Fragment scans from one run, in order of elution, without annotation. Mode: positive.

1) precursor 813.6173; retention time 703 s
{"peaks": [[86.0977, 29], [124.9999, 31], [146.9812, 120], [150.0961, 28], [183.8817, 33], [184.0720, 1000], [185.0802, 64], [225.1013, 35], [225.8844, 32], [264.2696, 132], [265.2711, 74], [266.1655, 30], [574.4738, 34], [627.4994, 35], [697.4746, 52], [750.5370, 32], [750.5751, 34], [752.5892, 34], [756.5504, 94], [792.6556, 38], [810.5654, 40], [810.6111, 32], [811.6152, 61]]}

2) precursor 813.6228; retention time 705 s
{"peaks": [[86.0986, 69], [146.9806, 68], [149.1091, 48], [151.0935, 93], [152.1080, 43], [153.1033, 49], [153.1384, 46], [184.0725, 1000], [185.0730, 116], [198.8506, 64], [264.2643, 98], [265.2722, 89], [282.2862, 80], [371.3118, 42], [577.7725, 49], [612.5963, 48], [626.5388, 68], [630.4778, 72], [697.4926, 61], [751.4430, 58], [753.4794, 68], [756.3753, 40], [756.5541, 129], [757.5622, 77], [793.6758, 65], [809.6837, 41], [810.6447, 43], [813.6277, 138]]}

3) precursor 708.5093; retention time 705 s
{"peaks": [[122.9366, 39], [147.1166, 42], [303.2369, 35], [432.2498, 41], [439.2002, 95], [494.2541, 36], [495.1225, 35], [495.2639, 702], [496.2660, 242], [497.2618, 51], [551.2022, 107], [551.3226, 1000], [552.3295, 506], [553.3116, 55], [554.3265, 49], [607.3115, 78], [607.3876, 875], [608.2997, 53], [608.3956, 471], [609.4020, 66], [663.4571, 611], [664.4479, 265], [665.4491, 138]]}

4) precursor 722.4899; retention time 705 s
{"peaks": [[147.1175, 22], [351.2108, 42], [353.2281, 55], [439.1275, 25], [439.2036, 59], [440.2088, 24], [495.2617, 649], [496.2630, 252], [497.2711, 47], [551.3252, 1000], [552.3303, 265], [553.3228, 82], [554.3558, 22], [607.3000, 29], [607.3881, 807], [608.3935, 258], [609.3916, 144], [639.5098, 32], [663.4471, 431], [664.4547, 273], [665.4332, 37], [665.4702, 36], [685.3221, 21], [685.4320, 419], [719.5323, 27]]}

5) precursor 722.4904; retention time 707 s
{"peaks": [[353.2274, 21], [439.1999, 99], [440.2048, 25], [495.1463, 23], [495.2631, 743], [496.2685, 188], [497.2697, 30], [551.3265, 1000], [552.3282, 435], [553.3352, 82], [607.3899, 969], [608.3937, 331], [609.3970, 95], [663.4517, 650], [664.4545, 307], [665.4700, 62], [685.3482, 25], [685.4340, 427], [686.4315, 39]]}

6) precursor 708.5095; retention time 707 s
{"peaks": [[439.2024, 70], [440.2077, 28], [495.2036, 50], [495.2627, 573], [496.2651, 166], [551.2250, 25], [551.3239, 1000], [552.3283, 297], [553.3255, 38], [607.3873, 801], [608.3881, 380], [609.3972, 75], [663.3679, 27], [663.4494, 645], [664.3621, 21], [664.4548, 224], [665.4530, 115]]}

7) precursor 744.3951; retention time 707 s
{"peaks": [[80.0509, 79], [83.0609, 59], [84.0783, 70], [184.0691, 118], [551.2522, 61], [551.2929, 53], [551.3301, 61], [607.3955, 102], [663.3449, 51], [663.4384, 118], [685.2940, 53], [685.4288, 1000], [686.4320, 493], [687.4380, 166], [688.4359, 56], [689.4932, 59]]}

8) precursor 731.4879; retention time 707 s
{"peaks": [[97.1015, 27], [184.0731, 1000], [185.0764, 29], [360.8263, 31], [530.5217, 27], [607.3774, 54], [686.4343, 196], [686.5295, 27], [687.4361, 259], [688.4269, 50]]}

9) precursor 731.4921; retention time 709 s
{"peaks": [[81.0677, 38], [125.0961, 31], [184.0729, 1000], [264.2664, 34], [551.3416, 43], [686.3938, 57], [686.4411, 138], [687.4398, 181]]}

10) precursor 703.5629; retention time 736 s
{"peaks": [[93.0708, 38], [195.0798, 40], [211.0923, 37], [299.0632, 71], [315.1920, 160], [317.2040, 37], [319.2256, 42], [333.1130, 49], [333.1992, 264], [334.2055, 115], [335.2194, 1000], [336.2198, 194], [360.0332, 38], [371.3647, 36], [622.9491, 37], [684.5486, 36], [701.5577, 316], [703.5576, 593]]}

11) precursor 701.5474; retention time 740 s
{"peaks": [[121.1016, 108], [147.1185, 46], [161.1359, 69], [173.1283, 45], [211.0076, 44], [211.0263, 48], [227.0212, 55], [229.1669, 55], [271.2446, 52], [273.2566, 47], [315.1498, 101], [315.1931, 752], [316.1980, 164], [331.1904, 59], [333.1551, 97], [333.2014, 1000], [334.1375, 58], [334.2013, 324], [335.2193, 764], [336.2227, 139], [369.2831, 46], [369.3519, 472], [370.3574, 95], [371.3524, 53], [493.4186, 45], [683.5222, 52], [699.5293, 67], [701.5457, 429]]}

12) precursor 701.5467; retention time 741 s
{"peaks": [[109.1005, 60], [119.0840, 63], [175.1432, 59], [184.0678, 84], [195.0986, 104], [201.1350, 62], [203.1847, 55], [223.0616, 86], [227.0277, 58], [315.1459, 55], [315.1905, 314], [316.1935, 216], [317.2065, 94], [333.2029, 1000], [334.2049, 214], [335.2173, 918], [336.2085, 137], [355.0664, 65], [369.3412, 123], [370.2491, 65], [370.3387, 75], [683.5280, 80], [699.5792, 61], [701.5471, 906]]}

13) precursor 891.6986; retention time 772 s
{"peaks": [[146.9820, 297], [277.2109, 116], [317.2086, 115], [319.2218, 75], [563.4329, 108], [575.4934, 96], [590.4756, 89], [606.4731, 76], [613.4612, 77], [616.4952, 77], [649.5132, 95], [670.6110, 95], [687.5809, 126], [701.5533, 79], [756.5452, 292], [757.5480, 96], [773.5150, 152], [774.5230, 90], [775.5275, 81], [782.5673, 272], [783.5845, 160], [814.5125, 93], [832.5865, 169], [833.5738, 141], [834.6930, 153], [835.6745, 91], [838.6506, 80], [891.7108, 1000]]}

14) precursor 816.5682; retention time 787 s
{"peaks": [[86.0968, 43], [140.8688, 32], [146.9839, 85], [184.0736, 1000], [185.0755, 147], [189.1410, 46], [333.2073, 85], [506.3601, 34], [573.5052, 44], [629.4958, 39], [697.4779, 32], [701.5422, 96], [703.5789, 42], [756.5414, 108], [757.5480, 100], [776.9612, 34]]}

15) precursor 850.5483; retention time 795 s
{"peaks": [[146.9840, 190], [156.0610, 52], [158.9657, 42], [184.0737, 1000], [185.0640, 82], [232.9707, 47], [283.9908, 54], [367.0966, 53], [599.5063, 64], [668.4811, 51], [723.4995, 74], [724.4987, 72], [756.5477, 53], [782.5696, 290], [783.5677, 182], [784.5637, 71]]}

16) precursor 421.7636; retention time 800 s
{"peaks": [[86.0922, 89], [102.0897, 83], [109.1014, 56], [124.9968, 73], [155.0049, 65], [157.0113, 70], [163.0137, 174], [170.9962, 141], [174.9876, 65], [175.9910, 62], [181.0263, 92], [184.0732, 1000], [185.0121, 67], [189.0075, 76], [199.0276, 56], [203.0050, 70], [212.0410, 60], [217.0418, 75], [223.1246, 74], [225.0504, 64], [229.0377, 74], [233.0871, 58], [239.0586, 124], [240.1064, 70], [278.1013, 66], [333.1470, 56], [335.1687, 227], [339.2086, 65]]}

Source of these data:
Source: Mus musculus
MS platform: maXis
Sample: extract: methanol-water (7:3); method: C18 reverse phase, ESI positive, maXis Impact HD; material: blood; treatment: gavage of Taurocholic acid; background: antibiotic treated (ampicillin, vancomycin, neomycin, metronidazole); health: healthy
Study: Antibiotic Mice All Tissue
